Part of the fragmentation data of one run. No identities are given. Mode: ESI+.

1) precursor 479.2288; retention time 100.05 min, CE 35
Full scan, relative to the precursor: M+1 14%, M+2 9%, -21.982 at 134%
205.2186:20.8 217.1212:10.8 251.2023:10.2 278.1324:34.6 279.1608:32.3
280.1520:13.7 282.0727:9.4 295.2991:12.8 325.0666:11.6 339.3851:19.8
380.0885:13.8 389.3346:100.0 419.2188:77.5 420.1190:20.7 421.4437:36.2
433.4449:21.3 435.3321:33.8 443.3001:28.0 447.2009:33.9 459.3531:10.6
460.4602:74.2 462.2147:11.1

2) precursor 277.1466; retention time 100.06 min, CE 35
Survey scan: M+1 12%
144.9909:2.3 146.8993:3.0 189.0043:100.0

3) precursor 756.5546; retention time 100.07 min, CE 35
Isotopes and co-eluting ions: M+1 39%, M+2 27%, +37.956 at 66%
283.3531:19.3 314.3476:6.9 381.2800:14.7 416.3022:7.4 426.2911:8.9
478.3425:75.5 496.4321:89.3 500.2904:100.0 514.3397:11.1 518.7365:7.4
542.3001:9.0 544.9710:10.6 567.3690:8.5 581.3945:7.9 639.8656:7.4
643.5933:38.1 644.6090:27.7 668.6047:8.0 669.5774:9.6 738.3648:22.9
739.0967:10.0 740.3096:10.0

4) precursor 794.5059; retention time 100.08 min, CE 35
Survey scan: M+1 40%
309.1528:8.3 310.9980:10.1 312.1404:4.2 512.5088:7.1 515.8967:8.1
522.2734:8.9 523.4259:12.2 551.8277:4.4 570.7078:4.7 575.5778:9.2
579.3915:5.1 597.2309:25.1 678.4187:8.4 682.6988:6.4 704.2914:4.9
726.5515:4.7 735.3770:100.0 741.4798:11.3 759.2077:8.4 759.8361:6.3
776.5209:29.5 777.2589:10.6

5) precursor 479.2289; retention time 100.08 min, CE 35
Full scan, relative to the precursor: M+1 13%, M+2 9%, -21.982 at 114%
173.8976:30.6 228.8128:11.6 251.9118:8.7 269.0275:11.2 280.2466:12.9
283.1136:24.2 317.2580:15.7 318.2250:9.8 327.3946:9.0 349.1064:9.4
370.0960:15.5 370.9801:13.7 389.2841:61.2 391.4393:23.0 404.3270:11.6
419.4525:70.0 421.4438:16.8 423.4502:12.5 432.8668:19.3 451.2906:16.2
461.3803:100.0 462.0014:17.0

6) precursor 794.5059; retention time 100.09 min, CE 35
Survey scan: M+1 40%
324.0698:22.2 330.0654:35.7 417.3189:28.2 491.2929:22.1 502.7057:21.0
515.3416:22.2 523.1757:23.4 533.7117:21.8 587.1724:46.7 589.3080:54.1
598.0284:25.7 609.2761:39.5 621.2554:21.1 623.6319:21.9 627.8316:32.7
683.2187:34.0 703.6445:34.8 735.5748:78.2 736.5514:100.0 756.4799:28.2
777.2327:29.1 777.8835:41.7

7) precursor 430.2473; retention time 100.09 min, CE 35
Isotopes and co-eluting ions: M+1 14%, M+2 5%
123.0771:50.6 160.9428:36.7 162.8870:33.9 173.0720:34.0 226.2532:67.3
241.1804:44.4 273.1292:69.8 276.0984:47.3 299.0134:31.2 328.2360:62.1
333.4106:45.0 340.7942:95.8 341.9485:100.0 369.3687:33.9 388.2463:79.7
411.3312:95.4 413.4503:83.3

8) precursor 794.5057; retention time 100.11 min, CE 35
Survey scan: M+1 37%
223.2272:4.0 265.0975:8.1 365.4216:4.2 384.8224:4.4 403.1431:2.9
475.3441:6.1 508.0468:4.3 517.4233:4.5 522.2757:6.8 542.5661:4.7
576.6538:13.0 577.3981:8.2 585.8417:8.6 605.4662:4.0 620.6046:3.1
632.6839:3.6 638.2922:7.7 735.2395:100.0 745.5413:5.0 750.5086:3.1
751.5516:4.2 776.6919:6.1

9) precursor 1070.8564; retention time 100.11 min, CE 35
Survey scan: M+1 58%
403.3721:1.3 419.3565:16.1 420.4096:2.9 437.3331:1.1 478.3335:1.5
496.3852:100.0 497.3848:20.4 498.3508:1.5

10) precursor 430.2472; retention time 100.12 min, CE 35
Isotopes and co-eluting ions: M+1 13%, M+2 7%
179.1742:7.8 180.0491:8.3 201.1632:8.4 248.2102:11.1 275.3252:13.7
292.1807:37.3 310.9616:8.3 329.1470:30.3 331.3024:8.4 334.2333:17.4
342.0863:100.0 347.2056:8.3 355.3780:5.6 362.2404:12.9 372.3795:18.3
383.7373:26.9 393.9482:75.0 398.7705:12.7 401.7170:10.2 402.3755:32.3
411.3552:24.5 412.4413:50.7

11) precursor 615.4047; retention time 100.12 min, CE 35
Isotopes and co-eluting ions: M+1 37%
203.0708:3.4 225.8183:5.0 246.8875:3.9 261.2279:7.2 307.3598:100.0
308.2690:34.7 311.2751:10.9 349.2947:4.6 364.3638:3.9 365.2570:8.6
377.3738:5.5 389.4426:4.3 390.2358:3.6 423.1729:4.0 424.8702:3.9
429.2915:13.9 439.4299:6.1 441.5101:10.5 495.4761:5.7 517.3575:5.8
557.3286:69.7 597.4759:86.1

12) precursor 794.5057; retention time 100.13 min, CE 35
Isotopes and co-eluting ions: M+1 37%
301.3470:24.7 447.3120:16.7 529.2025:18.0 541.4222:16.9 609.5212:13.6
613.5727:25.7 627.6589:32.7 647.3670:31.0 681.4295:21.4 689.7844:13.6
691.5798:14.9 701.4957:20.1 712.3039:19.1 731.9977:15.7 733.0893:17.9
736.2925:80.9 737.6882:16.9 756.6011:46.1 760.5063:12.6 777.3408:100.0
777.9574:17.9 778.5768:13.6

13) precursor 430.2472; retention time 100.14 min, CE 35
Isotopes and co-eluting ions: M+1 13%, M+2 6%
147.0865:5.3 193.9366:3.2 197.0496:3.2 233.0227:63.0 275.1698:6.6
288.8622:7.5 311.6866:6.0 323.0062:100.0 333.3940:4.0 342.2095:7.6
358.7698:5.6 366.2469:3.7 373.1294:5.3 376.1877:7.1 385.4638:5.0
393.7566:9.7 394.3755:6.3 398.1048:5.3 400.3716:3.7 411.2675:12.3
412.4102:23.1 413.4883:5.2

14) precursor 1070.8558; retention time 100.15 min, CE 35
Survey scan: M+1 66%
403.3199:1.2 419.3596:14.8 420.3586:2.9 478.4344:1.4 496.3802:100.0
497.3897:20.9 498.4495:1.2

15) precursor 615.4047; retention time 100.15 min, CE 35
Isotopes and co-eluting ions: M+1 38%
228.8730:3.9 247.2725:4.3 260.8759:4.3 307.3484:100.0 353.1826:6.1
364.2793:3.2 370.7864:4.0 389.1704:4.2 429.8190:3.6 455.3462:3.9
465.3618:6.8 488.2789:3.1 501.7972:4.2 505.0782:5.0 512.2912:3.5
543.5712:4.2 557.5755:21.9 571.5952:5.1 579.5497:8.5 585.5612:3.0
597.4157:28.4 600.2869:3.5

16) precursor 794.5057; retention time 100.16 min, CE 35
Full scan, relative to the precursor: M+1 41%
355.1921:24.9 369.3796:19.8 392.4254:26.2 465.2103:86.7 467.6979:26.0
521.2858:17.3 522.6709:69.6 565.7210:19.9 569.6221:23.4 575.4183:26.7
581.4427:23.5 591.2878:30.0 607.5683:20.3 705.2939:18.2 707.4525:18.3
733.3102:52.2 735.5677:100.0 736.7296:68.0 737.5059:64.6 749.3092:21.2
759.9130:17.0 763.0029:17.4

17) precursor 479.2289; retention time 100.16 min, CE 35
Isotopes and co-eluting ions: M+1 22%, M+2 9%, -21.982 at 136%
147.0657:6.8 154.9900:6.5 166.1250:6.2 207.2359:6.2 279.1632:12.2
300.1007:16.1 311.0884:5.9 313.1018:32.1 326.9019:10.7 357.3716:11.8
370.1891:5.9 389.1049:38.1 415.6750:8.5 419.3864:18.3 420.7995:18.5
430.3941:6.0 433.2612:21.9 437.1704:6.8 438.4911:6.5 443.4785:7.0
461.2552:100.0 462.0831:9.8

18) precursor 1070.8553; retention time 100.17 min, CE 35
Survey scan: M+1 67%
403.4170:1.0 419.3624:15.3 420.3672:2.8 437.3316:1.1 478.3727:1.4
496.4043:100.0 497.4029:20.0 498.5152:1.1

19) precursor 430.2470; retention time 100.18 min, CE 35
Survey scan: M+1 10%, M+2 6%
158.9736:5.0 164.8197:3.9 233.1848:20.8 234.1093:7.3 271.2064:5.3
278.2503:7.1 322.9424:21.8 324.0221:100.0 352.2698:5.6 369.7448:11.1
371.2212:5.0 373.0822:4.5 375.4138:6.2 385.2279:16.3 389.4170:5.9
390.4772:5.2 395.4545:5.6 399.7009:5.0 412.3548:6.0 413.2755:22.1
414.4370:3.9 422.2798:5.3

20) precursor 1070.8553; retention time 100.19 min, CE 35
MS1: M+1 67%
403.1852:1.3 419.3197:16.3 420.3697:11.5 421.3391:2.2 437.2538:1.1
478.4639:1.0 479.4961:1.1 496.4064:100.0 497.4196:87.4 498.4121:16.3

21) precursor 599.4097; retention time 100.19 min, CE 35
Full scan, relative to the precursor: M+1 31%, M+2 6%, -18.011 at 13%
171.1107:14.8 262.2900:33.7 282.0938:15.6 286.1778:16.1 293.2736:25.2
310.1467:20.5 330.0684:15.5 336.3088:46.9 340.3893:15.0 385.3995:38.2
389.3801:17.7 400.6628:16.5 410.3478:17.1 428.4009:24.8 429.3340:13.4
430.0721:14.2 529.7001:13.4 556.5479:33.0 558.3312:28.8 581.9114:27.2
582.5137:100.0 583.2496:22.3

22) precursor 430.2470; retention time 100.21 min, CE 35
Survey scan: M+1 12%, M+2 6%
132.8861:19.5 180.8999:88.5 204.8659:24.9 241.2952:11.9 263.1939:29.2
299.1054:21.8 324.1051:27.5 343.2648:54.1 353.3983:19.7 355.3811:33.4
357.4333:30.3 373.2023:43.3 385.6687:16.3 388.1690:17.7 401.3468:36.4
402.4388:17.7 403.4366:100.0 412.4790:57.1 415.9246:24.9

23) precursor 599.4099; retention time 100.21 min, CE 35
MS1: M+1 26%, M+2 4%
225.0746:25.4 273.2221:25.0 275.0459:39.0 289.2469:30.5 291.3570:44.1
346.9467:16.7 349.1932:40.9 351.2681:28.4 366.2781:36.9 410.0527:17.8
411.2485:37.6 417.0133:33.5 425.3903:19.4 427.6895:17.6 431.5186:33.2
432.4304:16.7 443.4615:19.3 459.2053:17.2 541.4296:93.2 557.4379:50.9
563.2189:33.6 581.5098:100.0

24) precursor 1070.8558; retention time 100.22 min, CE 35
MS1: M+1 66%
403.2414:1.1 419.3852:17.9 420.4096:10.9 421.2863:3.0 437.4077:1.1
478.3078:1.6 479.5054:1.3 496.3723:100.0 497.4042:93.3 498.3898:22.2

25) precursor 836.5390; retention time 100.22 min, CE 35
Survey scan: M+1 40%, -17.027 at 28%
262.2479:76.7 313.2868:60.5 317.3518:8.0 335.3753:38.0 467.3265:6.5
540.6640:6.8 541.4291:26.8 562.6066:8.5 563.2372:24.2 573.4760:88.6
574.5123:8.6 575.5488:5.9 590.5889:7.0 591.3045:67.2 592.3721:11.2
747.2988:10.5 765.4230:9.9 783.3952:21.7 800.3996:12.5 801.4660:37.0
818.1832:19.9 819.2100:100.0

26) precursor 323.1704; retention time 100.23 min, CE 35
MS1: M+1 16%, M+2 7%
109.0307:1.8 123.0360:1.1 134.9277:2.0 137.1334:1.1 149.1881:1.4
152.9985:1.8 163.8930:1.2 177.1266:2.1 187.1980:1.5 191.0634:4.3
224.8267:1.2 233.2050:100.0 263.2457:1.6 265.2031:4.8 267.3102:1.4
279.1524:2.0 281.2585:3.6 287.3435:2.2 293.3324:1.5 295.2426:1.1
305.2736:11.8 308.2271:3.1

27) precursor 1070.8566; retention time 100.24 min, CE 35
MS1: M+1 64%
403.3952:1.1 419.2955:14.6 478.4899:1.4 496.3733:100.0 497.3554:4.6
498.4404:1.3

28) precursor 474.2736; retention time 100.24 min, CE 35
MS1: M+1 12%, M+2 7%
149.0855:1.4 189.0428:8.4 207.0829:1.1 277.1183:100.0 309.0286:2.0
333.3301:1.3 339.0833:1.1 366.0542:7.2 366.7938:31.8 392.1681:1.3
411.1236:1.3 418.3519:1.3 425.1109:1.1 428.4924:1.4 438.2613:1.7
438.9705:19.3 455.4037:7.0 456.2428:14.5 456.8641:23.4

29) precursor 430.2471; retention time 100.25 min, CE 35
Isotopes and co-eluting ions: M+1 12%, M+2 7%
134.9005:21.8 145.0817:20.7 181.1053:39.9 207.1291:8.7 298.0637:15.2
307.1979:19.9 311.3410:41.2 329.3874:9.6 343.0684:100.0 371.1388:31.6
373.2647:7.8 389.4143:29.4 395.4880:26.4 403.1971:10.6 413.4857:68.8
416.3849:35.3

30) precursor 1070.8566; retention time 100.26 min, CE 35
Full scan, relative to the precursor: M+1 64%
419.3406:15.0 420.3531:10.6 421.3132:2.2 437.2755:1.1 478.4743:1.7
496.4164:100.0 497.4169:82.7 498.3772:15.5

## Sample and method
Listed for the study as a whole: Petroselinum crispum, blank sample
Acquired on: LTQ-FT (Thermo Fisher Scientific)
This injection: treatment: greenhouse grown, 34S labeled; tissue: shoot; cultivar: Paramount; organism: Petroselinum crispum
Title: LC-MS analysis of parsley
